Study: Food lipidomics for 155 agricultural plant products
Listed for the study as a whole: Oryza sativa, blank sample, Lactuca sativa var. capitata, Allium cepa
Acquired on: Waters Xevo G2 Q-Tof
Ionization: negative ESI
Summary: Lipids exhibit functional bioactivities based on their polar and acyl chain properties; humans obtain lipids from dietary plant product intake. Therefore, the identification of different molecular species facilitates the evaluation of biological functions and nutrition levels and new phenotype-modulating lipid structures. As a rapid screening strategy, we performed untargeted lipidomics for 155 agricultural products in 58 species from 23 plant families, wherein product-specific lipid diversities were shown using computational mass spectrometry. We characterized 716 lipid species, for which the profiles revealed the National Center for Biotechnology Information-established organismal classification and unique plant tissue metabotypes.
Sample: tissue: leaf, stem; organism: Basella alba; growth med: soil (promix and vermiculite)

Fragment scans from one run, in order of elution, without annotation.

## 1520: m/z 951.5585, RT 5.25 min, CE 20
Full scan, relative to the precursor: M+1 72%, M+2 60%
523.205 57
526.190 177
527.183 51
528.201 22
540.198 82
541.218 290
542.218 172
543.219 98
582.212 20
587.193 19
603.232 23
612.222 25
612.433 23
613.235 73
614.231 42
891.525 42
892.542 57
951.556 999

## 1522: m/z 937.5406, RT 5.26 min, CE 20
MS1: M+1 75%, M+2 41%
483.208 10
526.190 118
527.194 50
528.192 22
537.215 11
539.201 15
540.206 64
541.213 270
542.216 128
543.214 52
612.228 44
613.234 48
614.235 26
615.240 10
891.536 72
892.538 57
893.538 38
937.542 999

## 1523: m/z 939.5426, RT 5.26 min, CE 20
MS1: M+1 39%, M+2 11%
526.189 124
527.190 114
528.192 65
540.204 67
541.211 292
542.215 286
543.213 169
544.213 40
612.225 43
613.230 72
614.231 56
615.238 30
891.532 46
892.535 99
893.536 76
894.547 34
937.540 470
939.541 999

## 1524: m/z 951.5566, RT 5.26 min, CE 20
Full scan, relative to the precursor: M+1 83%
483.208 41
526.195 111
526.264 22
526.440 17
527.196 54
538.217 20
540.212 66
541.212 269
542.212 134
543.218 40
556.193 17
612.233 40
613.242 57
614.237 24
891.549 76
892.537 28
893.546 27
951.557 999

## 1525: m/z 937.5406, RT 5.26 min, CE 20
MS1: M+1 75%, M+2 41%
483.206 11
526.189 106
527.192 49
528.190 21
539.199 14
540.206 59
541.212 274
542.216 129
543.214 49
595.222 9
612.228 47
613.233 48
614.237 28
615.236 9
891.535 73
892.538 59
893.539 33
937.542 999

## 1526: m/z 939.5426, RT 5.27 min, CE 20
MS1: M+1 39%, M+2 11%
526.189 129
527.191 119
528.193 74
540.205 69
541.211 305
542.214 304
543.214 171
544.216 51
612.227 43
613.231 68
614.232 64
615.238 34
891.534 40
892.536 114
893.539 72
894.536 30
937.542 495
939.543 999

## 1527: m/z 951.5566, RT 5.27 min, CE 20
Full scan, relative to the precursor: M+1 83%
483.191 21
526.190 65
527.197 40
528.194 23
537.222 13
540.204 46
541.211 228
542.208 142
543.222 27
555.189 9
558.195 9
601.953 11
612.216 29
613.223 41
891.531 62
892.541 61
893.532 13
951.556 999

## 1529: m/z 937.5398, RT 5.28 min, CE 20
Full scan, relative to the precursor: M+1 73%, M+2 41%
483.204 14
526.190 121
527.192 56
528.193 22
536.209 10
537.221 10
539.197 16
540.204 69
541.214 280
542.216 134
543.216 50
612.229 48
613.233 57
614.237 33
891.534 82
892.540 69
893.541 32
937.542 999

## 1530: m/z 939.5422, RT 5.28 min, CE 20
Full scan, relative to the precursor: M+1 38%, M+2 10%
526.191 130
527.193 119
528.191 73
540.203 73
541.211 277
542.215 285
543.215 184
544.218 45
612.226 37
613.231 76
614.234 70
615.235 26
891.533 39
892.533 121
893.533 85
894.540 36
937.541 487
939.545 999

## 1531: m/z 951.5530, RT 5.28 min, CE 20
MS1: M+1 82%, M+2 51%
483.202 29
526.190 82
527.204 68
537.212 14
538.229 16
540.205 70
541.212 211
542.219 108
543.208 23
570.211 15
595.232 28
612.232 41
613.231 66
614.230 46
891.527 62
892.540 37
893.535 20
951.552 999

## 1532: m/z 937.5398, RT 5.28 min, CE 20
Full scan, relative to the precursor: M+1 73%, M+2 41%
483.202 11
509.192 9
526.189 112
527.190 54
528.190 20
537.217 8
539.196 18
540.204 61
541.211 255
542.215 120
543.214 43
612.226 51
613.234 46
614.235 33
891.537 77
892.537 55
893.531 35
937.539 999

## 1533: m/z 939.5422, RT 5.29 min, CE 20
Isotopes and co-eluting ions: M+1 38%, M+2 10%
526.189 100
527.193 103
528.191 76
540.208 58
541.212 269
542.214 283
543.214 156
544.217 39
612.225 40
613.232 67
614.233 51
615.239 29
891.536 42
892.540 106
893.540 79
894.545 31
937.542 472
939.544 999

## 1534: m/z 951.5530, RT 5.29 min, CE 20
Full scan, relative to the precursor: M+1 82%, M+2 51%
468.184 32
483.205 37
484.220 25
526.190 75
527.202 57
536.201 15
540.206 83
541.209 242
542.219 115
543.209 34
555.197 22
564.199 18
612.216 34
613.221 35
891.534 89
892.535 55
907.495 15
951.556 999

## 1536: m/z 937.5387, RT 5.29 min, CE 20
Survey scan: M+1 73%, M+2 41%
483.208 12
526.190 115
527.194 56
528.191 20
537.217 11
539.200 16
540.206 58
541.213 294
542.215 122
543.215 49
612.228 45
613.233 52
614.232 24
615.237 10
891.536 77
892.539 55
893.541 32
937.540 999

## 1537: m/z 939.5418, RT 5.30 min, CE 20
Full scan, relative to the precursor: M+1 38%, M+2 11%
526.190 108
527.189 119
528.188 60
540.208 84
541.212 253
542.214 274
543.213 167
544.218 38
612.226 55
613.231 71
614.236 60
615.237 31
891.538 39
892.539 104
893.538 81
894.538 38
937.539 484
939.543 999

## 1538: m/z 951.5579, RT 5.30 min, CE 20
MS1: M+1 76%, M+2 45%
483.196 20
483.224 24
526.178 73
526.214 34
527.195 55
528.189 60
538.213 24
539.207 27
540.210 81
541.210 301
542.213 139
543.205 35
543.237 20
595.226 21
612.230 28
613.236 54
891.535 121
951.557 999

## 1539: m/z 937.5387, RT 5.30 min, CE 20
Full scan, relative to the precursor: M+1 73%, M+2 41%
483.208 11
526.192 102
527.195 45
528.194 17
536.215 8
539.205 10
540.205 58
541.215 264
542.216 120
543.214 43
595.231 8
612.229 45
613.239 41
614.239 27
891.541 73
892.537 56
893.538 33
937.544 999

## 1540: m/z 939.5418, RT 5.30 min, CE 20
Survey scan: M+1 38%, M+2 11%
526.191 118
527.196 116
528.192 86
540.208 73
541.213 288
542.218 292
543.215 159
544.218 39
612.229 34
613.233 66
614.239 58
615.237 28
891.543 37
892.542 87
893.542 75
894.546 25
937.546 482
939.549 999

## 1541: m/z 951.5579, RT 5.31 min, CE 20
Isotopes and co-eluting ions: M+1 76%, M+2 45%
468.191 21
483.212 79
526.196 118
527.198 22
540.207 66
541.214 210
542.217 97
543.203 65
601.180 20
612.232 55
613.219 30
613.256 48
891.496 33
891.543 81
892.529 23
893.521 26
935.961 43
951.559 999

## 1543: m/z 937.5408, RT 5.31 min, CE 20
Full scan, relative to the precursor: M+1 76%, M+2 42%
483.207 11
526.190 113
527.193 49
528.193 21
536.216 10
539.202 15
540.205 55
541.212 272
542.215 125
543.217 45
595.218 9
612.228 46
613.232 45
614.233 26
891.538 67
892.538 59
893.537 35
937.541 999

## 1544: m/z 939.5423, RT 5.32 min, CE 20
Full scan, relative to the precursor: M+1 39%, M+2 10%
526.189 107
527.191 106
528.194 51
540.202 64
541.212 274
542.216 255
543.214 152
544.217 34
612.222 34
613.234 70
614.230 66
615.228 20
891.537 48
892.534 82
893.541 74
894.541 24
937.542 491
939.543 999

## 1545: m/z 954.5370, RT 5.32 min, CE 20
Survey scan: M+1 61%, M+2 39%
282.133 60
483.750 22
527.192 39
528.200 139
541.210 63
542.209 74
543.210 240
544.224 72
545.216 69
589.195 32
613.212 50
615.220 30
892.795 26
893.536 55
908.536 35
952.445 28
952.555 352
954.542 999

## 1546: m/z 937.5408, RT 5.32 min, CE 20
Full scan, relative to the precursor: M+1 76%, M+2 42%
483.208 7
526.190 112
527.191 40
528.195 22
536.217 8
539.195 17
540.207 53
541.213 276
542.215 119
543.211 47
595.220 7
612.224 49
613.227 53
614.235 25
891.534 71
892.539 55
893.538 31
937.538 999

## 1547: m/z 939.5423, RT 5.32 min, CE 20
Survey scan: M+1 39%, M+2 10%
526.191 105
527.193 122
528.188 61
540.204 45
541.214 258
542.215 285
543.214 140
544.217 36
612.231 39
613.230 52
614.239 61
615.238 27
891.531 32
892.533 104
893.537 88
894.531 28
937.540 463
939.544 999

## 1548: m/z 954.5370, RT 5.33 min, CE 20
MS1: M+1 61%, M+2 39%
486.177 117
508.537 24
539.213 33
541.201 46
541.407 30
542.206 57
542.233 47
544.224 56
582.215 22
614.241 23
614.538 103
615.216 25
892.482 27
892.555 26
894.574 36
952.555 250
952.643 25
954.542 999

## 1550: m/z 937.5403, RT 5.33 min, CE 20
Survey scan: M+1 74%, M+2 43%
483.209 11
526.190 118
527.195 56
528.188 21
537.221 11
539.204 13
540.204 59
541.213 266
542.216 115
543.216 43
612.228 39
613.234 40
614.245 30
615.238 8
891.539 72
892.534 46
893.539 34
937.540 999

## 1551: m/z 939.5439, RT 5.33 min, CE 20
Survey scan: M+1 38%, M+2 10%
526.191 94
527.188 100
528.193 59
540.207 56
541.212 278
542.215 249
543.216 124
544.217 38
612.229 46
613.236 59
614.231 55
615.241 33
891.534 51
892.538 75
893.540 73
894.549 23
937.544 436
939.544 999

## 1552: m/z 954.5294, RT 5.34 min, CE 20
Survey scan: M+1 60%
448.221 21
485.218 22
497.184 27
498.202 23
541.216 28
542.196 17
542.281 69
543.217 31
543.254 21
544.242 21
557.182 26
557.213 31
630.206 28
894.542 19
906.457 18
952.474 62
952.582 51
954.530 999

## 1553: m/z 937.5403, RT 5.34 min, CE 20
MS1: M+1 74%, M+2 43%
526.189 100
527.190 47
528.191 16
536.208 8
539.202 16
540.199 52
541.212 230
542.216 130
543.210 53
595.220 7
612.228 37
613.237 43
614.237 24
615.234 7
891.536 81
892.540 56
893.541 28
937.540 999

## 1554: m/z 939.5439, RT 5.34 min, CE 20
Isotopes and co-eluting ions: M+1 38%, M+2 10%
526.186 109
527.196 102
528.193 33
529.195 20
540.206 63
541.211 236
542.215 243
543.215 147
544.217 30
612.227 45
613.235 67
614.234 47
891.531 27
892.541 72
893.540 78
894.537 41
937.543 432
939.542 999

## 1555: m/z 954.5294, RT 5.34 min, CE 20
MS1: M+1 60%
468.219 50
510.243 24
517.511 21
527.184 34
539.240 16
541.198 46
542.076 24
542.190 108
543.225 63
557.183 24
558.216 45
564.226 20
574.424 27
585.214 25
614.229 19
851.917 20
952.550 218
954.526 999

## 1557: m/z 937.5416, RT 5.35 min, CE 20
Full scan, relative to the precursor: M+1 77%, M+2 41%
510.183 7
526.190 106
527.199 39
528.201 21
537.210 14
539.201 8
540.205 59
541.215 294
542.216 118
543.216 39
595.217 14
612.234 60
613.235 57
614.238 37
891.542 81
892.533 59
893.536 38
937.541 999

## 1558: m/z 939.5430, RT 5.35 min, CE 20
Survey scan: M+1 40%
483.214 21
526.188 140
527.192 102
528.195 105
540.207 55
541.211 308
542.214 282
543.215 179
544.213 55
612.228 36
613.240 55
614.224 46
891.540 34
892.530 79
893.536 67
894.534 24
937.543 505
939.545 999

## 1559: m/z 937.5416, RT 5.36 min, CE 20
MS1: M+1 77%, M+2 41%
509.189 8
526.188 113
527.194 51
528.194 15
540.202 57
541.213 254
542.213 106
543.212 43
555.225 9
582.221 10
595.235 8
612.227 43
613.236 44
614.237 28
891.530 80
892.537 48
893.539 28
937.540 999

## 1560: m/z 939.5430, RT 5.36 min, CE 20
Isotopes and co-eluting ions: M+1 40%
526.191 109
527.190 103
528.188 43
537.213 21
540.202 40
541.213 302
542.216 267
543.208 159
544.200 24
544.229 23
612.205 40
613.230 70
614.229 63
892.534 118
893.535 61
894.554 25
937.545 494
939.541 999

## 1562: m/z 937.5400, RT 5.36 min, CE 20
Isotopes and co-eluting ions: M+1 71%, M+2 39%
483.213 23
526.190 101
527.186 40
527.217 17
528.199 19
540.213 61
541.214 282
542.216 103
543.215 43
563.197 15
598.257 14
612.234 53
613.236 49
614.235 16
891.543 71
892.537 45
893.540 33
937.542 999

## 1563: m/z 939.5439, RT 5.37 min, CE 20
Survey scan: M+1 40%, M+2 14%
526.190 103
527.195 87
528.192 43
540.208 51
541.211 324
542.212 347
543.213 162
544.218 36
612.220 24
613.229 106
614.229 47
891.514 81
892.541 68
893.543 62
894.489 43
894.540 24
937.545 543
939.545 999

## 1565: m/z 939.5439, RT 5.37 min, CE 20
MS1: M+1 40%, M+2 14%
526.212 46
527.191 81
528.186 68
540.222 46
541.209 174
542.214 256
543.216 127
544.220 45
612.233 29
613.204 39
613.233 67
614.241 41
891.540 33
892.538 40
893.550 57
894.536 30
937.538 415
939.540 999

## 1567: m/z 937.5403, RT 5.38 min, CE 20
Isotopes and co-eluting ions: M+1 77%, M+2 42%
526.193 108
527.194 77
528.194 24
540.213 62
541.216 391
541.318 17
542.214 186
543.218 52
581.217 33
612.228 66
612.257 22
613.227 58
614.255 20
891.534 116
892.539 53
892.716 17
893.545 24
937.538 999

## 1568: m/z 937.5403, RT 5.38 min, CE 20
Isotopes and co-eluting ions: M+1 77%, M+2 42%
469.474 14
526.184 88
527.194 71
528.202 28
540.199 25
541.214 264
542.212 104
543.219 61
544.212 12
583.211 23
612.185 13
612.223 19
613.231 42
614.237 61
891.539 82
892.544 37
893.541 63
937.541 999

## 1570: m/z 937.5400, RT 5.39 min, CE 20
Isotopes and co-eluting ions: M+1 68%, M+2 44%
526.191 145
527.202 33
528.179 35
540.211 62
541.216 307
541.442 29
542.211 89
543.214 55
582.188 30
612.212 34
612.240 35
613.203 32
613.237 60
614.244 33
651.764 22
891.541 38
892.549 75
937.542 999

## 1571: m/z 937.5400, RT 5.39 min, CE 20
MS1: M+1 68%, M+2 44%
526.188 85
527.170 17
527.203 16
527.433 26
528.220 20
540.201 41
541.212 235
542.206 99
543.217 70
580.187 21
612.234 53
613.221 17
614.254 39
817.513 29
891.532 54
892.543 42
893.577 30
937.539 999

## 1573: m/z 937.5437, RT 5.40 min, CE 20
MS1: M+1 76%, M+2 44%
443.043 25
526.190 63
527.180 20
540.214 29
541.209 197
542.216 73
543.193 15
602.852 38
612.220 26
613.253 22
614.976 15
641.209 14
891.493 35
891.551 30
892.543 35
893.533 41
893.595 24
937.537 999

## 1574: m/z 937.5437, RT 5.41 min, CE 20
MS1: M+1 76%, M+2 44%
465.322 40
467.186 30
507.308 23
509.149 17
526.187 118
527.184 30
540.221 19
541.211 222
542.211 134
543.221 66
596.252 17
613.212 119
615.242 18
891.530 43
892.536 132
895.018 31
901.456 25
937.535 999

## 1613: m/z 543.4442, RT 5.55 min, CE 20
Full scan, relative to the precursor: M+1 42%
134.037 67
135.047 71
161.026 89
162.027 6
179.027 17
179.041 33
180.131 6
189.919 6
349.372 9
482.957 9
543.445 999

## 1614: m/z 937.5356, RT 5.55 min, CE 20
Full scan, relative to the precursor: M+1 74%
509.178 29
526.181 114
526.214 26
527.186 120
527.221 33
539.202 23
540.213 54
541.214 288
542.211 194
543.209 85
543.439 47
612.218 64
613.262 22
614.248 63
891.538 91
892.526 37
893.558 30
937.539 999

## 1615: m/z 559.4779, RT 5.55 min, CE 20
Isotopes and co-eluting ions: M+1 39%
125.022 999
126.036 43
137.033 24
449.469 75
450.477 307
450.531 21
474.476 54
475.473 33
491.444 24
515.415 31
515.488 159
515.750 43
516.484 122
517.455 24
559.481 644

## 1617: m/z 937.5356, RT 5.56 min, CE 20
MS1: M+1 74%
509.201 18
525.192 12
526.192 161
527.189 50
539.195 9
540.211 43
541.215 273
542.211 149
543.212 67
553.228 11
612.216 25
613.201 15
613.247 20
891.523 79
892.544 46
893.537 28
921.420 19
937.538 999

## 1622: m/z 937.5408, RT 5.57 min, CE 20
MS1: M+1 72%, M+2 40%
526.186 75
527.189 48
527.333 9
528.196 16
537.206 9
539.190 11
540.203 79
540.309 11
541.210 274
542.215 145
543.202 38
612.224 36
613.227 36
614.233 28
891.510 48
892.546 40
893.530 21
937.536 999

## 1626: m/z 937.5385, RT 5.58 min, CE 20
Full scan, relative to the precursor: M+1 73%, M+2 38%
523.364 20
526.195 116
527.186 51
528.176 67
539.196 19
540.214 63
541.207 327
542.214 163
543.213 47
563.185 14
612.232 47
613.233 52
614.232 39
891.529 78
892.524 31
893.515 25
893.576 19
937.537 999

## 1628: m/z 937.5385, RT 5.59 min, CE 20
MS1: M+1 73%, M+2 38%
526.187 110
527.192 69
528.189 17
538.219 11
539.196 9
540.197 35
541.211 308
542.213 145
543.210 45
595.218 11
596.208 9
612.222 51
613.227 56
614.238 23
891.541 75
892.525 56
893.558 12
937.536 999

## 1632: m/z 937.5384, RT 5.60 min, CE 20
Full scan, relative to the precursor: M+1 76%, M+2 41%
526.186 143
527.195 54
528.212 10
539.184 11
540.206 58
541.212 296
541.371 15
542.214 159
543.212 42
612.229 55
613.222 12
613.256 22
614.230 23
891.524 78
892.538 31
893.536 27
894.560 11
937.538 999

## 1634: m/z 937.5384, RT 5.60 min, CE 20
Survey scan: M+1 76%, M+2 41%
484.206 9
509.192 9
526.192 106
527.191 64
528.195 20
536.214 9
540.208 75
541.213 245
542.210 153
543.203 60
612.236 49
613.223 40
614.233 38
681.845 9
891.536 48
892.532 45
893.534 17
937.538 999

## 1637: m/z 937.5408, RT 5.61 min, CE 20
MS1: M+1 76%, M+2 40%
526.190 112
527.176 16
527.207 32
528.192 30
540.202 26
541.213 264
542.218 119
543.214 52
556.223 19
612.200 14
612.235 19
613.228 42
614.220 17
891.530 55
892.502 14
892.547 19
893.528 27
937.538 999

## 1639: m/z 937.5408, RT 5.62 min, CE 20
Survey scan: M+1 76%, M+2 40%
483.193 16
526.188 147
527.186 43
528.179 19
537.214 21
540.211 43
541.213 299
541.302 18
542.211 130
543.218 47
612.235 20
613.260 15
614.236 32
891.531 57
892.553 19
893.528 25
893.583 27
937.542 999

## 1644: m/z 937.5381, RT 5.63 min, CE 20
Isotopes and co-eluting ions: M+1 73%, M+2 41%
526.183 117
527.201 26
528.188 26
540.212 47
541.214 248
542.211 136
543.216 65
563.215 20
612.212 18
612.244 32
613.227 44
614.242 44
891.546 51
892.551 20
893.559 31
922.040 15
931.247 40
937.539 999

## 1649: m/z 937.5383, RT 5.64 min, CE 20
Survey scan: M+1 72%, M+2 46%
385.826 11
526.188 80
527.193 26
541.209 263
542.215 142
543.035 11
543.209 47
597.214 14
608.801 18
612.234 26
613.230 16
614.216 17
615.216 16
891.510 27
891.563 14
892.540 46
893.531 19
937.538 999

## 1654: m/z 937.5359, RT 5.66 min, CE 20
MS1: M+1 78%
481.212 16
483.193 18
526.191 140
527.187 84
528.223 15
538.240 17
540.212 64
541.212 396
542.206 66
542.237 56
554.229 55
612.246 22
613.221 36
614.212 24
614.248 28
891.511 46
893.565 30
937.534 999

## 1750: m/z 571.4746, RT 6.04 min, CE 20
133.027 22
134.040 52
135.042 16
136.051 7
161.023 72
162.029 6
178.033 14
179.037 18
370.002 5
470.810 6
571.475 999

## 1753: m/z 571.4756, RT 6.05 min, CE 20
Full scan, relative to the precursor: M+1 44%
133.027 20
134.040 43
134.121 7
135.044 48
136.050 18
137.004 6
161.008 19
161.026 113
178.027 9
179.034 34
179.044 18
179.132 5
515.444 35
527.484 7
571.476 999

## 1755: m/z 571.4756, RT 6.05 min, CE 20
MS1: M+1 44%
133.028 37
134.038 84
135.048 41
161.026 126
164.039 6
179.038 45
571.477 999

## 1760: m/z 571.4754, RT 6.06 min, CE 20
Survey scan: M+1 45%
133.033 20
134.036 43
135.046 27
161.020 39
161.034 9
162.031 19
178.046 5
179.033 46
571.477 999

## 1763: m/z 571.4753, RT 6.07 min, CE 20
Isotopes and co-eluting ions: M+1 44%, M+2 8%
132.021 5
133.027 7
133.034 18
134.037 99
134.084 9
135.044 81
136.021 6
161.026 124
163.035 12
178.019 7
179.035 15
179.048 8
180.032 5
180.045 8
355.047 5
527.486 6
571.478 999

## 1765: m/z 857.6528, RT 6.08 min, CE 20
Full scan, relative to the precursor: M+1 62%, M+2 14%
255.236 333
256.077 368
279.243 631
279.327 473
280.249 315
311.283 719
613.558 386
769.565 999
857.646 315

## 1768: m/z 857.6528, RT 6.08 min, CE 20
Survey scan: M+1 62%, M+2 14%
115.843 999
489.339 605
770.587 696
773.622 818

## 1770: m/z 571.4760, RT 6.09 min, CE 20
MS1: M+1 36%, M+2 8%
133.032 14
134.036 66
134.107 7
135.044 24
135.054 24
161.023 59
161.034 21
179.034 33
180.041 6
261.108 5
480.050 10
508.109 5
571.475 999

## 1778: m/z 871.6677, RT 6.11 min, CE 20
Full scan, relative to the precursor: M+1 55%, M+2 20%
279.233 133
283.240 161
367.358 265
445.214 158
503.354 402
504.216 679
505.212 999
506.224 194
515.262 141
516.245 126
518.224 182
519.248 569
520.246 723
574.272 235
783.584 213
784.591 167
785.612 160
869.552 175

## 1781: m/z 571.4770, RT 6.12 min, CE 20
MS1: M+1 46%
133.031 32
134.039 49
135.044 49
136.051 9
161.029 61
162.023 15
179.019 7
179.033 27
179.044 15
180.040 7
571.477 999

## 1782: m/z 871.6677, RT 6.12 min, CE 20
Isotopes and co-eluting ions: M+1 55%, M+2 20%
152.992 83
367.375 101
368.344 333
445.197 180
459.233 95
503.348 131
504.222 685
505.228 699
506.221 129
511.551 114
518.227 161
519.226 271
519.248 693
520.242 999
521.244 108
784.554 94
869.594 82
871.667 397

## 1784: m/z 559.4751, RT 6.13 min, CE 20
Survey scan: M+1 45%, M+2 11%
122.031 10
125.020 13
379.196 10
451.447 10
473.478 36
474.477 10
475.476 10
499.447 38
515.477 419
516.500 68
517.490 27
541.477 16
559.481 999

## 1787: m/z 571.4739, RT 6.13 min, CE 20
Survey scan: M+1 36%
134.040 104
135.038 9
135.048 30
145.849 6
161.025 84
162.029 8
178.041 10
179.033 21
180.029 6
303.177 9
305.894 8
331.195 11
389.946 6
407.352 6
486.310 7
571.475 999

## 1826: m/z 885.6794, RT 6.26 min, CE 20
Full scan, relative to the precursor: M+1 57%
152.995 64
279.228 170
281.242 93
282.241 999
282.284 61
282.326 58
381.374 186
382.399 61
518.364 90
536.871 96
797.569 64
798.629 183
799.641 141
800.605 84
828.646 93
846.436 58
854.417 61
879.831 80

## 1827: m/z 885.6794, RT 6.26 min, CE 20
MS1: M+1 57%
277.225 82
281.248 327
381.367 999
415.223 100
517.375 164
677.671 78
761.882 89
798.583 86
840.737 112

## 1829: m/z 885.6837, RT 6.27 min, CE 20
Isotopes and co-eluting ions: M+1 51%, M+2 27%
136.010 463
138.954 370
152.992 481
179.082 832
255.238 425
279.245 555
281.246 869
381.380 740
391.217 388
517.363 388
518.388 425
779.885 425
797.595 999
798.629 425
803.299 407
839.716 481
865.697 481
882.624 666
